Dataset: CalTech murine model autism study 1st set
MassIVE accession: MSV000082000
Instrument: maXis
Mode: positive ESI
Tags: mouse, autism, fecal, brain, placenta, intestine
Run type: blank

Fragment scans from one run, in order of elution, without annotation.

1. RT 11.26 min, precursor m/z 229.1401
x = [104.0488,109.0474,124.0898,136.1105,138.1006,138.9972,148.0789,160.9380,167.0636,168.0768,168.9631,181.9684,184.8870,186.9827,189.1096,212.1228,217.1167,229.1400];
relInt = [466,443,399,510,798,776,554,310,621,554,776,399,488,621,710,466,887,10000];

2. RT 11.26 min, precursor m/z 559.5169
x = [133.0460,167.0604,195.1123,216.0780,225.0389,229.0281,231.0142,282.2868,309.2726,331.2243,366.1429,368.8565,395.2265,397.1591,436.2888,461.3267,463.4030,465.2347,482.8474,512.0417,517.4361,526.8908,528.3625,536.9625,557.1508,557.3348,557.4888,559.5189];
relInt = [225,216,206,206,338,272,206,244,206,234,291,225,431,225,244,319,281,272,253,244,216,216,244,225,431,544,497,10000];

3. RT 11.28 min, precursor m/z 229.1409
x = [119.9710,142.9921,149.0732,162.0093,163.0911,163.9754,165.9622,169.0832,175.1319,177.1537,181.9742,184.8841,186.9817,187.1095,188.1141,189.1129,200.9705,201.9780,204.9913,206.9540,211.0350,211.1190,212.1176,215.0891,229.1401];
relInt = [221,353,353,353,162,339,309,368,353,236,427,648,383,339,486,398,574,560,383,383,280,236,280,412,10000];

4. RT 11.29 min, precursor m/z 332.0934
x = [91.0585,98.0296,107.9658,160.9667,162.9042,204.8904,208.1252,226.0715,240.2719,244.9913,249.2639,262.9989,278.0700,279.1516,279.8820,280.0288,285.9098,291.1642,291.2560,291.9910,296.2347,308.8603,314.0852,330.2268,330.3317];
relInt = [5443,3237,3529,3677,4856,2648,3677,1912,3237,5443,3237,2500,1912,2354,3383,1765,4856,2796,3529,3529,4708,3677,10000,5148,4560];

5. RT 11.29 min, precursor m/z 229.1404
x = [90.0572,113.0278,116.0543,117.0637,126.9570,149.0703,157.1210,159.9624,162.9963,165.9623,167.1226,170.0909,174.1037,175.1198,181.9728,184.8845,185.9842,186.9802,188.0578,188.9048,189.0984,190.0941,200.9701,202.0979,211.1256,212.1224,213.0226,229.1385];
relInt = [458,540,475,458,295,376,524,229,704,311,327,360,311,442,344,671,508,622,278,262,442,344,295,393,573,311,409,10000];

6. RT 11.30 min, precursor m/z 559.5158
x = [135.0801,137.1219,141.1018,155.0939,169.0391,192.0326,203.0537,209.0102,211.0275,221.9713,225.0426,228.0210,284.1915,354.0746,354.3025,393.0447,411.3518,448.9937,461.3248,518.3889,539.7621,541.3666,543.3764,556.5234,557.3434,557.4097,557.4802,559.5156];
relInt = [217,251,234,217,251,295,278,399,520,278,217,234,217,217,251,303,251,217,373,243,260,278,234,226,312,347,269,10000];

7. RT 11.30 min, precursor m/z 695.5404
x = [135.1175,160.9429,164.0786,175.1354,180.1049,186.1279,204.0791,215.1423,239.8318,245.1933,282.2791,283.2589,289.2667,317.1898,341.3069,407.3192,440.3340,469.8311,548.0136,555.2498,615.8766,679.5453,681.5760,692.5227,692.6078,693.5314,693.6177,695.5416];
relInt = [532,484,520,387,411,387,460,653,520,399,471,435,423,399,399,411,399,387,460,387,447,508,980,1270,617,9756,423,10000];

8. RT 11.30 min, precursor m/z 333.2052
x = [80.9503,86.0956,149.1035,151.0070,171.0151,185.8834,207.0020,211.0693,214.8767,220.1738,228.0840,240.2684,249.2142,252.0777,255.1483,267.0700,274.8823,277.1812,285.8584,296.0724,308.8942,309.9088,314.0911,316.1375,331.1228,331.1720,333.2032];
relInt = [1875,1250,670,1295,1205,1250,714,714,1250,1339,1652,2366,670,804,1295,893,1205,1071,1384,1161,714,893,1027,759,804,1161,10000];

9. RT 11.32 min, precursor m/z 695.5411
x = [138.1354,157.1214,171.0204,180.9792,195.8062,241.1060,279.0829,293.2468,311.2970,313.2833,328.2245,342.9345,383.3323,429.2829,509.1968,577.5349,584.5541,630.4437,637.5189,657.4732,672.5092,679.5279,692.4575,692.5351,693.4154,693.5315,693.6383,695.5432];
relInt = [391,342,415,354,378,354,354,354,342,500,415,378,476,427,403,330,366,439,342,366,391,391,952,952,439,10000,403,9155];

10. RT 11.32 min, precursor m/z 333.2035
x = [85.9491,150.0511,157.1212,168.0540,170.9608,176.0367,177.1631,184.8979,186.0601,240.2686,244.0910,249.8185,254.0704,272.0734,277.1769,288.2410,289.8964,314.0863,322.9674,331.2015,331.2355,333.2043];
relInt = [899,828,1295,504,720,1187,648,1475,1187,2195,1259,756,863,1547,899,432,648,828,720,1726,792,10000];

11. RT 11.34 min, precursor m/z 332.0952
x = [80.9480,91.0524,118.0247,140.0814,169.9678,192.0666,198.1323,212.1217,214.0909,226.0674,228.1257,230.0371,240.2713,254.0715,256.0742,264.1349,265.8833,268.2166,270.8875,272.1305,273.2133,289.1559,295.2184,307.2017,313.1776,314.0866,319.0920,330.2853];
relInt = [4444,5079,2539,5714,3649,3967,3809,2857,4284,5714,4127,6349,10000,3492,3649,4127,2697,4444,3649,4127,3649,5236,4127,3014,3809,5714,3174,5394];

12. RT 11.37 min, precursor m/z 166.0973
x = [86.0506,120.0790,123.9723,124.0874,125.0689,147.0883,148.0919,151.0031,166.0985];
relInt = [480,621,847,3220,1526,847,734,452,10000];

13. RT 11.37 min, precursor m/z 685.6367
x = [108.0930,118.9979,137.0076,153.0047,155.0099,171.0138,173.0168,197.0127,214.9975,391.3040,392.3098,407.2915,408.3080,416.3078,430.0895,444.2689,605.2984,639.5532,643.4896,643.5829,644.5910,645.5911,665.5735,667.5064,683.5452,683.6107,683.6526,685.6279];
relInt = [852,1003,2732,1278,1504,7119,1304,902,827,10000,2380,2030,1378,977,1228,827,877,827,977,3459,3032,1354,802,1354,2681,1454,902,7144];

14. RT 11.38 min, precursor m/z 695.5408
x = [166.1257,171.0141,173.1056,217.1393,229.0022,243.0621,245.0020,283.2808,301.2738,302.2117,354.8678,356.3472,371.1109,383.3342,411.2823,431.3467,492.6876,520.5172,570.3697,577.2701,586.7061,657.5414,671.4342,673.0498,677.5308,678.6034,693.5273,695.5438];
relInt = [362,305,350,294,294,282,373,294,418,373,305,497,396,350,316,305,339,294,373,339,362,294,305,316,294,294,9331,10000];

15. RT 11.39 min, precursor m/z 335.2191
x = [100.0776,140.9718,173.0936,195.0325,221.8709,227.1212,235.0858,240.2660,267.0627,274.0938,291.8651,292.0838,299.0583,319.2273,319.2776,319.3011,320.1965,333.0985,333.1531,333.1995,333.3126,333.3413,335.2191];
relInt = [724,942,724,761,724,688,1268,833,1051,1196,435,978,906,906,1631,1087,1196,1631,1340,7827,870,1920,10000];

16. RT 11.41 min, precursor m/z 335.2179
x = [120.9709,146.0970,151.9838,180.0387,186.0795,203.8779,210.1377,218.8662,222.1281,241.2687,244.1100,245.0779,255.0873,267.0001,277.1460,299.0645,314.2498,315.0840,319.0974,319.2803,319.2986,326.9073,333.0968,333.2009,333.2791,333.3359,335.2213];
relInt = [916,983,814,678,916,881,814,916,814,407,746,881,678,983,814,508,916,610,1085,542,779,779,1220,6035,1322,1423,10000];

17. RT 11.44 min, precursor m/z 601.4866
x = [164.9855,179.0020,180.9787,182.9900,194.9933,195.9957,196.9786,197.0105,198.0117,198.9935,199.9930,210.9926,211.9916,213.0067,214.0077,214.9855,215.0237,215.9866,217.0003,228.9996,230.0013,230.9809,231.0151,232.9989,247.0107,281.1076,282.1049,601.4859];
relInt = [419,912,724,466,1124,356,493,1591,556,771,388,870,302,1864,482,1132,255,333,329,2190,368,427,247,462,944,478,384,10000];

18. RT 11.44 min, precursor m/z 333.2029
x = [89.0608,91.0479,150.0961,164.0833,168.0383,171.0463,174.1639,177.0708,186.8860,194.0397,240.2715,241.2712,285.1342,289.1380,291.1411,314.0905,331.2046,331.2960,333.2006];
relInt = [1292,957,1196,1292,1244,957,1148,718,1627,909,2440,1770,1100,526,1148,2776,1962,670,10000];

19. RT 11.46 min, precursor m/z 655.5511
x = [77.0072,121.0156,137.0079,153.0019,155.0172,156.0189,156.9947,171.0146,171.0891,172.0116,249.2558,323.2461,325.2611,383.2500,389.2953,407.2973,408.3085,409.3023,635.5291,636.5362,637.5361,638.5434,639.5302,641.5680,652.3649,652.5222,653.5340,655.5450];
relInt = [885,1106,1881,4026,1925,1261,1416,7852,907,885,929,1062,863,907,1084,7964,1903,952,2035,1704,3408,1172,2035,1350,974,1350,6060,10000];

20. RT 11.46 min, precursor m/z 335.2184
x = [85.0672,134.9936,138.1318,151.0076,154.9421,156.9932,171.0703,181.0856,186.8903,209.1279,230.1245,247.1317,248.9910,251.9184,255.0692,259.2034,267.1626,269.1286,317.0946,317.2168,333.1475,333.2020,333.2753,333.3089,335.2203];
relInt = [941,980,980,432,432,1059,471,1098,1177,863,1137,706,980,823,745,784,432,627,863,941,2510,6704,667,1372,10000];

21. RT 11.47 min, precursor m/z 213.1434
x = [131.0937,179.0962,195.1311,197.1090,213.1418];
relInt = [2500,1215,1930,1215,10000];

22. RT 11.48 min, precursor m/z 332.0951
x = [87.0435,125.0327,152.0129,160.9866,207.1246,235.9588,239.2330,240.2709,241.2729,244.1241,252.0823,280.8799,285.0878,290.9636,308.8310,310.2236,312.0747,314.0561,314.0890,330.1443,330.1888,330.2239,332.0901];
relInt = [2308,2393,2820,1453,3846,1282,1453,7181,1965,1367,2734,2906,1795,1367,1710,2051,1367,1624,1795,5213,2906,4102,10000];

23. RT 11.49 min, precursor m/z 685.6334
x = [133.1057,137.0053,153.0036,155.0189,171.0160,173.0083,182.2268,207.0800,267.1333,297.0868,389.2917,391.3087,392.3076,407.3025,496.8366,643.5900,644.5948,645.5782,645.6182,653.5372,667.5060,668.5929,669.5390,682.5582,682.5942,683.4905,683.5738,685.6342];
relInt = [480,571,2944,1427,3398,1116,480,532,532,597,1129,4048,2659,1116,597,5903,2426,1439,480,1466,882,739,571,1089,1077,1531,1414,10000];

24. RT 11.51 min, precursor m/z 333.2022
x = [90.9785,91.0552,129.0531,149.0634,151.1462,153.0909,164.9004,184.1009,204.0608,206.8750,219.9922,223.1173,236.0970,267.0859,268.9056,290.7694,308.2135,314.0914,317.2024,331.1122,331.1386,333.2009];
relInt = [757,2046,909,1364,757,909,1023,1212,909,757,947,1023,985,682,1061,417,454,757,985,871,757,10000];

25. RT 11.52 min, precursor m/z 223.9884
x = [117.9817,137.9646,139.0857,146.0563,151.0821,155.9716,156.9877,157.0814,157.9838,159.9450,169.0365,175.9958,177.9579,182.1295,184.0286,184.8879,189.0224,200.9687,201.8525,201.9777,204.9641,207.0114,207.1245,207.1602,218.7499];
relInt = [854,641,897,726,769,3333,1709,1025,983,1068,897,470,2820,1410,1324,812,769,10000,470,2350,598,1324,1025,812,555];

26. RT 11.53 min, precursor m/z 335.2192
x = [91.0564,171.0171,186.0835,191.0918,206.0807,216.8883,226.0046,230.0483,244.8167,246.1998,274.1166,291.1912,297.1846,299.0634,300.7056,308.2444,317.2072,319.2193,333.1516,333.2053,333.3213,335.2161];
relInt = [950,1157,1116,1240,661,1240,826,1281,661,826,703,661,744,579,496,661,1405,826,909,4875,909,10000];

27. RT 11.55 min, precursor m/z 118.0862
x = [98.9538,118.0847];
relInt = [825,10000];

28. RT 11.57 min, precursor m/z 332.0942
x = [86.0703,137.9865,143.9048,144.0986,144.1458,176.9595,184.8943,210.9413,226.0697,228.7399,240.2723,241.2724,277.0960,285.9009,288.8209,314.0613,315.1014,326.9063,330.1595,330.2395,332.0921];
relInt = [1260,1260,1345,1512,2185,1765,3697,2101,2268,1596,2521,1596,1932,4286,1932,1681,2101,1932,2185,3025,10000];

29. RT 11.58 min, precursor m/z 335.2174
x = [119.0848,138.0536,142.0458,155.1428,169.0949,172.0834,200.0695,206.0686,221.0780,248.9893,253.1049,326.6886,333.1000,333.2036,333.2641,333.3388,335.2184];
relInt = [605,547,922,576,605,1296,547,807,547,519,461,692,576,8359,576,3257,10000];

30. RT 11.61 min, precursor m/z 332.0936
x = [90.9862,91.0326,91.0527,101.8909,101.9500,108.0832,123.0937,165.1068,169.0899,186.8849,193.0054,217.0931,224.0444,228.1376,240.0849,240.2724,284.8125,289.1723,289.1951,290.2881,296.0733,298.1857,307.1595,312.9563,315.1013,330.2307,330.3318,332.0919];
relInt = [3138,3138,3431,1960,2353,2549,3236,2451,1960,2059,2255,2844,2353,3236,2844,5882,4118,3823,2451,1863,2844,2451,1960,2255,2647,2451,1960,10000];
